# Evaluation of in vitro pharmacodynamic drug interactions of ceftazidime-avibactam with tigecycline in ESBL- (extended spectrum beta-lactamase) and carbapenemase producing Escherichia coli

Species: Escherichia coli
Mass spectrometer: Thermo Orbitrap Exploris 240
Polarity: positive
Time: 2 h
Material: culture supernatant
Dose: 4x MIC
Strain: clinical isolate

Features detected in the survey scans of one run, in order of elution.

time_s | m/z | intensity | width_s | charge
316 | 358.1195 | 3.8e6 | 9 | 1
316 | 245.1317 | 2.1e6 | 9 | 1
316 | 639.3195 | 1.1e6 | 7 | 1
317 | 360.2127 | 7.9e6 | 14 | -
317 | 481.2654 | 5.0e6 | 8 | 1
317 | 69.0698 | 3.2e6 | 9 | -
317 | 217.1369 | 3.1e6 | 8 | 1
317 | 449.2158 | 2.4e6 | 20 | -
317 | 342.1456 | 2.2e6 | 9 | 1
317 | 547.3267 | 2.2e6 | 8 | 1
317 | 525.3027 | 2.1e6 | 20 | 1
317 | 548.3106 | 1.9e6 | 10 | 1
317 | 256.0967 | 1.3e6 | 11 | 1
317 | 84.0807 | 1.2e6 | 12 | -
317 | 545.3111 | 8.4e5 | 7 | 1
317 | 497.2715 | 7.8e5 | 19 | -
317 | 398.1686 | 7.5e5 | 11 | -
318 | 144.1018 | 2.0e6 | 12 | -
318 | 534.2953 | 2.0e6 | 8 | 1
318 | 637.3582 | 1.6e6 | 9 | 1
318 | 588.3598 | 9.4e5 | 15 | -
318 | 639.4068 | 7.3e5 | 13 | 1
319 | 382.2447 | 4.1e6 | 20 | 1
319 | 366.2023 | 1.3e6 | 11 | 1
319 | 513.2815 | 6.7e5 | 7 | -
319 | 139.1189 | 7.4e6 | 13 | -
319 | 562.2899 | 8.3e5 | 12 | -
320 | 72.0807 | 8.4e6 | 15 | 1
320 | 293.1130 | 1.2e6 | 8 | -
320 | 625.3912 | 1.1e6 | 11 | -
321 | 227.1390 | 1.9e6 | 50 | -
321 | 171.1491 | 1.1e6 | 10 | -
321 | 218.1516 | 1.1e6 | 8 | -
321 | 412.1842 | 8.5e5 | 20 | -
321 | 130.0862 | 7.6e5 | 19 | -
322 | 424.2076 | 2.2e6 | 7 | 1
322 | 197.1284 | 1.5e6 | 17 | -
322 | 610.3075 | 1.0e6 | 7 | -
322 | 215.1456 | 7.0e5 | 4 | -
323 | 115.0865 | 2.6e6 | 12 | -
323 | 132.0810 | 1.5e6 | 13 | -
323 | 300.1916 | 1.4e6 | 15 | -
323 | 691.4226 | 1.4e6 | 11 | 1
323 | 356.2177 | 8.4e5 | 14 | -
323 | 199.1440 | 6.8e5 | 11 | -
323 | 199.1077 | 6.7e5 | 17 | -
324 | 479.2973 | 8.5e6 | 15 | -
324 | 211.1440 | 6.1e6 | 10 | 1
324 | 546.3492 | 4.4e6 | 14 | 1
324 | 638.4228 | 3.7e6 | 8 | 1
324 | 213.1233 | 3.1e6 | 19 | -
324 | 601.3915 | 1.6e6 | 9 | 1
324 | 72.0794 | 1.1e6 | 16 | -
324 | 618.3236 | 6.4e5 | 11 | 1
325 | 69.0698 | 6.8e6 | 8 | -
325 | 178.0862 | 4.1e6 | 11 | 1
325 | 229.1676 | 1.7e6 | 8 | -
325 | 132.1227 | 1.5e6 | 15 | -
325 | 257.1607 | 1.5e6 | 7 | -
325 | 433.2419 | 1.1e6 | 20 | -
325 | 577.3374 | 1.0e6 | 9 | -
325 | 132.0952 | 7.6e5 | 11 | -
325 | 603.3707 | 7.6e5 | 9 | -
325 | 580.3336 | 7.5e5 | 10 | 1
325 | 664.4022 | 6.4e5 | 6 | -
325 | 200.1644 | 6.1e5 | 36 | -
326 | 209.1032 | 3.6e6 | 24 | 1
326 | 173.1283 | 3.3e6 | 12 | -
326 | 182.0923 | 1.5e6 | 12 | -
326 | 350.1475 | 1.1e6 | 9 | -
326 | 642.4178 | 8.9e5 | 7 | -
326 | 318.1923 | 8.0e5 | 7 | -
327 | 673.3525 | 3.6e6 | 7 | 1
327 | 629.3861 | 2.6e6 | 7 | 1
327 | 228.4172 | 9.6e5 | 7 | -
327 | 114.0912 | 7.3e5 | 7 | -
328 | 69.0698 | 7.8e6 | 5 | 1
328 | 657.3786 | 6.4e6 | 7 | 1
328 | 92.1101 | 4.5e6 | 15 | -
328 | 480.3009 | 2.0e6 | 17 | -
328 | 587.3757 | 7.5e5 | 13 | -
329 | 453.2107 | 3.1e6 | 10 | 1
329 | 313.1949 | 3.0e6 | 13 | -
329 | 566.3215 | 2.1e6 | 8 | 1
329 | 677.4068 | 1.6e6 | 8 | 1
329 | 437.2367 | 1.6e6 | 10 | 1
329 | 319.1991 | 1.4e6 | 8 | -
329 | 457.2631 | 1.2e6 | 6 | -
329 | 667.3689 | 8.6e5 | 10 | -
329 | 526.3230 | 8.0e5 | 9 | -
329 | 379.2055 | 7.9e5 | 28 | -
329 | 649.4124 | 7.0e5 | 9 | -
329 | 433.2766 | 7.0e5 | 7 | -
329 | 304.1653 | 6.8e5 | 5 | -
329 | 284.1716 | 6.5e5 | 21 | -
329 | 529.3339 | 6.0e5 | 6 | -
330 | 164.0705 | 5.2e6 | 13 | 1
330 | 429.2705 | 3.0e6 | 22 | 1
330 | 116.0817 | 2.8e6 | 8 | -
330 | 384.1586 | 2.4e6 | 7 | 1
330 | 612.3592 | 1.6e6 | 8 | 1
330 | 156.0421 | 1.6e6 | 19 | -
330 | 297.1555 | 8.5e5 | 11 | -
330 | 596.3761 | 7.9e5 | 8 | -
330 | 138.1155 | 6.8e5 | 11 | -
331 | 233.1606 | 5.9e6 | 7 | 1
331 | 221.0920 | 1.5e6 | 9 | -
331 | 634.3437 | 1.5e6 | 10 | 1
331 | 132.1060 | 1.3e6 | 18 | -
331 | 226.1472 | 1.1e6 | 8 | -
331 | 132.1076 | 9.1e5 | 16 | -
331 | 215.1335 | 7.8e5 | 7 | -
331 | 574.3442 | 7.2e5 | 8 | -
331 | 537.3390 | 6.3e5 | 10 | -
332 | 132.1055 | 2.4e6 | 10 | -
332 | 132.0815 | 1.3e6 | 8 | -
332 | 640.4020 | 1.2e6 | 10 | 1
332 | 133.1079 | 6.5e5 | 5 | -
333 | 394.1970 | 2.3e6 | 7 | 1
333 | 227.1520 | 1.5e6 | 14 | -
333 | 585.3598 | 1.2e6 | 7 | 1
334 | 209.1284 | 5.5e6 | 14 | 1
334 | 159.0763 | 1.3e6 | 7 | -
334 | 588.3021 | 9.6e5 | 10 | 1
334 | 322.1761 | 9.0e5 | 7 | -
335 | 343.2338 | 1.7e6 | 9 | 1
335 | 274.1873 | 7.1e5 | 6 | -
336 | 444.2126 | 6.2e6 | 7 | 1
336 | 212.1392 | 2.1e6 | 9 | -
336 | 596.3395 | 1.9e6 | 13 | 1
336 | 575.3215 | 1.0e6 | 13 | 1
336 | 295.1537 | 8.8e5 | 7 | -
336 | 669.3598 | 8.6e5 | 6 | -
336 | 603.3494 | 6.8e5 | 10 | -
337 | 150.0582 | 4.1e6 | 43 | -
338 | 589.3226 | 1.1e6 | 6 | 1
338 | 408.2127 | 9.3e5 | 10 | -
338 | 86.0949 | 8.1e5 | 6 | -
339 | 521.2602 | 9.5e5 | 7 | 1
339 | 296.1624 | 7.6e5 | 7 | -
340 | 344.1927 | 1.0e6 | 7 | 1
340 | 644.3312 | 7.4e5 | 7 | -
342 | 216.1359 | 1.4e6 | 10 | -
342 | 257.1468 | 8.7e5 | 14 | -
342 | 118.1041 | 6.9e5 | 7 | -
343 | 452.2500 | 4.0e6 | 7 | 1
343 | 488.3186 | 2.6e6 | 8 | 1
343 | 358.1607 | 1.6e6 | 7 | 1
343 | 118.0884 | 1.2e6 | 15 | -
343 | 119.0831 | 8.2e5 | 17 | -
344 | 227.1024 | 5.7e6 | 13 | 1
344 | 378.2021 | 3.6e6 | 30 | -
344 | 118.0833 | 1.8e6 | 10 | -
344 | 255.1583 | 1.2e6 | 8 | 1
344 | 118.0683 | 7.6e5 | 13 | -
344 | 118.0906 | 7.3e5 | 8 | -
345 | 454.2656 | 1.0e6 | 9 | 1
345 | 132.1049 | 7.1e5 | 23 | -
347 | 377.1850 | 2.3e6 | 7 | 1
347 | 314.2184 | 4.7e6 | 10 | 1
348 | 215.1307 | 4.6e6 | 8 | -
348 | 546.3491 | 4.4e6 | 16 | 1
348 | 329.1493 | 1.7e6 | 12 | -
349 | 431.2972 | 3.2e6 | 9 | 1
349 | 577.2973 | 1.5e6 | 9 | 1
349 | 354.1997 | 6.5e5 | 17 | -
350 | 237.1234 | 3.8e6 | 10 | 1
350 | 72.0806 | 2.0e6 | 7 | -
350 | 74.0599 | 8.4e5 | 9 | -
351 | 441.2340 | 2.7e6 | 17 | 1
351 | 356.1580 | 2.6e6 | 7 | 1
351 | 340.1840 | 1.7e6 | 7 | -
351 | 592.3330 | 1.0e6 | 10 | 1
351 | 228.4167 | 9.8e5 | 22 | -
352 | 169.1334 | 1.4e6 | 9 | -
352 | 253.0946 | 9.0e5 | 6 | -
353 | 70.0638 | 5.6e6 | 6 | 1
353 | 429.2705 | 2.5e6 | 12 | 1
353 | 215.1521 | 1.1e6 | 8 | -
353 | 215.1552 | 1.1e6 | 6 | -
354 | 374.2283 | 4.8e6 | 7 | 1
354 | 141.0657 | 2.9e6 | 6 | -
354 | 588.3595 | 2.0e6 | 7 | 1
354 | 603.3703 | 1.4e6 | 6 | 1
354 | 447.2236 | 1.3e6 | 7 | 1
354 | 215.1843 | 1.0e6 | 6 | -
354 | 435.2000 | 6.6e5 | 9 | -
355 | 502.3230 | 2.0e6 | 6 | 1
355 | 288.1914 | 1.9e6 | 8 | -
355 | 348.2027 | 1.2e6 | 7 | 1
355 | 352.1865 | 1.1e6 | 7 | -
355 | 273.1555 | 1.0e6 | 12 | -
355 | 308.1579 | 1.0e6 | 6 | -
355 | 324.1318 | 8.8e5 | 6 | -
355 | 403.2548 | 7.4e5 | 7 | -
355 | 512.2712 | 7.2e5 | 6 | -
356 | 104.0527 | 5.1e6 | 4 | -
356 | 500.3074 | 3.5e6 | 8 | 1
356 | 566.3170 | 1.9e6 | 6 | 1
356 | 611.3754 | 1.4e6 | 9 | 1
356 | 370.1736 | 6.5e5 | 16 | -
357 | 488.3074 | 4.2e6 | 7 | 1
357 | 76.0755 | 3.4e6 | 8 | 1
357 | 495.2809 | 3.0e6 | 7 | 1
357 | 302.1497 | 2.1e6 | 6 | 1
357 | 182.0811 | 2.0e6 | 9 | -
357 | 574.3439 | 1.9e6 | 11 | 1
357 | 144.1018 | 1.7e6 | 9 | -
357 | 136.0754 | 1.1e6 | 6 | -
357 | 617.3857 | 1.1e6 | 7 | 1
357 | 559.3444 | 9.7e5 | 6 | -
357 | 312.1316 | 6.7e5 | 7 | -
358 | 274.1759 | 3.6e6 | 7 | 1
358 | 630.3159 | 1.4e6 | 6 | 1
358 | 157.0970 | 1.2e6 | 15 | -
359 | 131.1178 | 3.6e6 | 9 | 1
359 | 397.2444 | 2.9e6 | 13 | 1
359 | 344.1450 | 1.1e6 | 7 | -
359 | 61.0104 | 9.9e5 | 6 | -
359 | 217.0970 | 9.2e5 | 7 | -
359 | 150.0526 | 7.8e5 | 12 | -
359 | 427.2549 | 7.6e5 | 12 | -
360 | 471.2810 | 6.3e6 | 21 | 1
360 | 357.2129 | 5.8e6 | 8 | 1
360 | 543.3131 | 1.9e6 | 8 | 1
360 | 681.3842 | 1.2e6 | 6 | 1
360 | 74.0599 | 1.0e6 | 22 | -
360 | 213.1598 | 6.7e5 | 13 | -
360 | 623.3421 | 6.5e5 | 6 | -
360 | 114.0912 | 6.3e5 | 11 | -
360 | 578.3211 | 3.3e6 | 6 | 1
360 | 150.0536 | 1.5e6 | 15 | -
360 | 603.3163 | 8.1e5 | 7 | -
360 | 512.2908 | 8.0e5 | 10 | -
360 | 706.3794 | 6.8e5 | 6 | -
360 | 461.2423 | 6.6e5 | 8 | -
361 | 201.1233 | 7.5e6 | 8 | 1
361 | 358.1608 | 2.1e6 | 8 | 1
361 | 248.1105 | 1.6e6 | 7 | -
361 | 248.1074 | 1.5e6 | 6 | -
361 | 355.1611 | 1.4e6 | 6 | -
361 | 643.3473 | 1.3e6 | 6 | 1
361 | 61.7782 | 7.3e5 | 6 | -
361 | 72.0795 | 7.2e5 | 10 | -
361 | 395.1689 | 6.3e5 | 11 | -
362 | 699.3407 | 8.4e6 | 6 | 1
362 | 173.1284 | 7.4e6 | 8 | 1
362 | 471.2924 | 2.1e6 | 6 | 1
362 | 376.1534 | 1.0e6 | 9 | -
362 | 606.3160 | 7.0e5 | 7 | -
362 | 66.2535 | 6.8e5 | 6 | -
362 | 493.2147 | 6.7e5 | 6 | -
363 | 372.1562 | 7.8e6 | 9 | 1
363 | 721.3226 | 3.4e6 | 6 | 1
363 | 511.2871 | 3.1e6 | 11 | -
363 | 247.1175 | 1.9e6 | 8 | -
363 | 737.2965 | 1.2e6 | 7 | -
363 | 628.3003 | 8.3e5 | 9 | -
363 | 709.3792 | 6.6e5 | 7 | 1
363 | 401.1853 | 6.0e5 | 7 | -
364 | 552.2518 | 8.2e6 | 5 | 1
364 | 655.3146 | 4.0e6 | 6 | 1
364 | 532.2797 | 2.5e6 | 7 | 1
364 | 677.2966 | 2.4e6 | 6 | 1
364 | 575.3218 | 2.2e6 | 7 | 1
364 | 246.1892 | 7.3e5 | 43 | -
365 | 520.2796 | 5.2e6 | 10 | 1
365 | 344.1040 | 5.0e6 | 5 | 1
365 | 138.0548 | 1.7e6 | 9 | -
365 | 87.0262 | 1.2e6 | 11 | -
365 | 611.2887 | 1.1e6 | 4 | -
365 | 129.1021 | 9.8e5 | 15 | -
365 | 445.2655 | 7.2e5 | 7 | -
365 | 212.1393 | 6.3e5 | 14 | -
365 | 224.1392 | 6.3e5 | 12 | -
365 | 533.2694 | 6.0e5 | 5 | -
366 | 378.2023 | 4.8e6 | 7 | 1
366 | 328.1300 | 2.5e6 | 7 | 1
366 | 657.3247 | 2.2e6 | 7 | 1
366 | 251.1138 | 1.7e6 | 10 | -
366 | 531.2956 | 1.3e6 | 7 | 1
366 | 508.2799 | 8.1e5 | 7 | -
366 | 673.2987 | 7.7e5 | 6 | -
366 | 549.2429 | 6.2e5 | 6 | -
367 | 591.3166 | 7.5e6 | 5 | 1
367 | 330.2022 | 4.5e6 | 7 | 1
367 | 102.0549 | 4.2e6 | 13 | -
367 | 151.0576 | 2.8e6 | 12 | -
367 | 135.0274 | 2.7e6 | 12 | -
367 | 211.1440 | 2.2e6 | 8 | -
367 | 400.1865 | 1.4e6 | 6 | -
367 | 151.0553 | 1.4e6 | 10 | -
367 | 613.2983 | 1.2e6 | 6 | -
367 | 316.1979 | 1.2e6 | 9 | -
367 | 226.0822 | 9.1e5 | 20 | -
367 | 493.2642 | 6.3e5 | 11 | -
367 | 629.2726 | 6.0e5 | 5 | -
368 | 61.0106 | 2.7e6 | 11 | -
368 | 287.1733 | 2.5e6 | 6 | -
368 | 183.1491 | 1.8e6 | 6 | -
368 | 138.0485 | 1.6e6 | 11 | -
368 | 519.2556 | 1.4e6 | 7 | -
368 | 152.0624 | 1.3e6 | 14 | -
368 | 667.3775 | 1.3e6 | 9 | 1
368 | 615.3702 | 1.1e6 | 5 | -
368 | 197.1284 | 1.0e6 | 8 | -
368 | 663.3708 | 1.0e6 | 6 | 1
368 | 505.2765 | 9.4e5 | 6 | -
368 | 150.0838 | 9.4e5 | 10 | -
368 | 511.2192 | 7.7e5 | 14 | -
368 | 109.0632 | 7.6e5 | 13 | -
368 | 71.5445 | 6.4e5 | 6 | -
368 | 403.2550 | 6.4e5 | 11 | -
369 | 470.2970 | 3.2e6 | 8 | 1
369 | 593.3262 | 3.1e6 | 5 | 1
369 | 320.1966 | 1.1e6 | 8 | -
369 | 609.3003 | 9.5e5 | 5 | -
369 | 153.0573 | 8.3e5 | 11 | -
369 | 527.1932 | 7.8e5 | 14 | -
370 | 308.1579 | 5.7e6 | 7 | 1
370 | 491.2502 | 3.0e6 | 6 | 1
370 | 511.3235 | 1.8e6 | 7 | 1
370 | 349.2061 | 1.4e6 | 14 | -
370 | 245.1495 | 1.2e6 | 8 | -
370 | 302.2073 | 7.9e5 | 11 | -
370 | 728.4181 | 6.7e5 | 5 | -
371 | 400.2189 | 3.2e6 | 12 | 1
371 | 645.3811 | 2.3e6 | 6 | 1
371 | 352.1866 | 1.8e6 | 6 | 1
371 | 556.3336 | 1.6e6 | 8 | 1
371 | 465.2318 | 9.7e5 | 10 | 1
371 | 185.1284 | 9.5e5 | 12 | -
371 | 204.1362 | 7.9e5 | 11 | -
371 | 228.4182 | 6.4e5 | 11 | -
372 | 443.2498 | 5.5e6 | 12 | 1
372 | 157.1334 | 2.8e6 | 10 | 1
372 | 200.1029 | 1.5e6 | 18 | -
372 | 313.1214 | 9.8e5 | 6 | -
372 | 481.2057 | 9.0e5 | 10 | -
372 | 659.3968 | 7.4e5 | 6 | -
372 | 308.1240 | 6.5e5 | 5 | -
372 | 231.0974 | 6.3e5 | 10 | -
372 | 457.2655 | 2.4e6 | 19 | 1
372 | 203.1331 | 8.7e5 | 7 | -
372 | 396.2105 | 6.8e5 | 8 | -
372 | 457.2767 | 6.0e5 | 7 | -
372 | 413.2030 | 6.0e5 | 7 | -
373 | 60.0555 | 1.9e6 | 4 | -
373 | 555.2444 | 1.4e6 | 16 | -
373 | 369.2495 | 1.3e6 | 9 | 1
373 | 588.3596 | 1.2e6 | 7 | 1
373 | 203.1451 | 8.5e5 | 6 | -
373 | 229.1182 | 6.2e5 | 15 | -
374 | 733.4331 | 9.0e5 | 6 | 1
374 | 412.1838 | 8.0e5 | 7 | -
375 | 348.2028 | 7.8e6 | 14 | -
375 | 599.3756 | 1.2e6 | 6 | 1
375 | 203.1459 | 8.7e5 | 6 | -
376 | 60.0555 | 3.1e6 | 5 | -
376 | 209.1283 | 3.0e6 | 8 | 1
376 | 508.2875 | 9.7e5 | 6 | 1
376 | 683.3713 | 9.4e5 | 16 | -
376 | 436.2165 | 7.7e5 | 13 | -
376 | 473.2825 | 7.6e5 | 7 | -
377 | 215.1434 | 1.6e6 | 17 | -
377 | 452.1904 | 8.4e5 | 10 | -
377 | 227.1521 | 7.5e5 | 10 | -
378 | 419.2611 | 1.7e6 | 9 | 1
378 | 456.2086 | 9.7e5 | 7 | -
378 | 674.3861 | 7.4e5 | 9 | -
379 | 414.2346 | 4.7e6 | 9 | 1
379 | 585.3600 | 3.0e6 | 11 | 1
379 | 90.0548 | 1.8e6 | 7 | -
379 | 429.2705 | 1.5e6 | 7 | 1
379 | 487.1949 | 1.1e6 | 11 | 1
379 | 399.2236 | 8.4e5 | 13 | -
380 | 449.2392 | 7.0e6 | 12 | 1
380 | 145.1083 | 5.0e6 | 7 | 1
380 | 172.0967 | 2.5e6 | 8 | 1
380 | 215.1321 | 1.2e6 | 9 | -
380 | 215.1456 | 1.1e6 | 10 | -
380 | 431.2497 | 1.1e6 | 7 | 1
380 | 217.1427 | 9.2e5 | 10 | -
380 | 471.2209 | 8.7e5 | 14 | 1
381 | 226.1298 | 4.3e6 | 7 | 1
381 | 582.3240 | 3.8e6 | 8 | 1
381 | 441.2341 | 3.4e6 | 12 | 1
381 | 216.1361 | 1.4e6 | 9 | -
381 | 462.2344 | 1.1e6 | 7 | 1
381 | 191.1178 | 1.0e6 | 7 | -
381 | 604.3058 | 6.6e5 | 9 | -
381 | 554.3176 | 5.9e5 | 13 | 1
382 | 120.0806 | 5.6e6 | 54 | -
382 | 719.4175 | 5.5e6 | 5 | 1
382 | 320.1715 | 5.4e6 | 7 | 1
382 | 491.2498 | 4.3e6 | 8 | 1
382 | 574.3440 | 4.1e6 | 17 | 1
382 | 380.1927 | 2.7e6 | 8 | 1
382 | 472.2759 | 1.2e6 | 7 | -
382 | 97.0759 | 9.6e5 | 13 | -
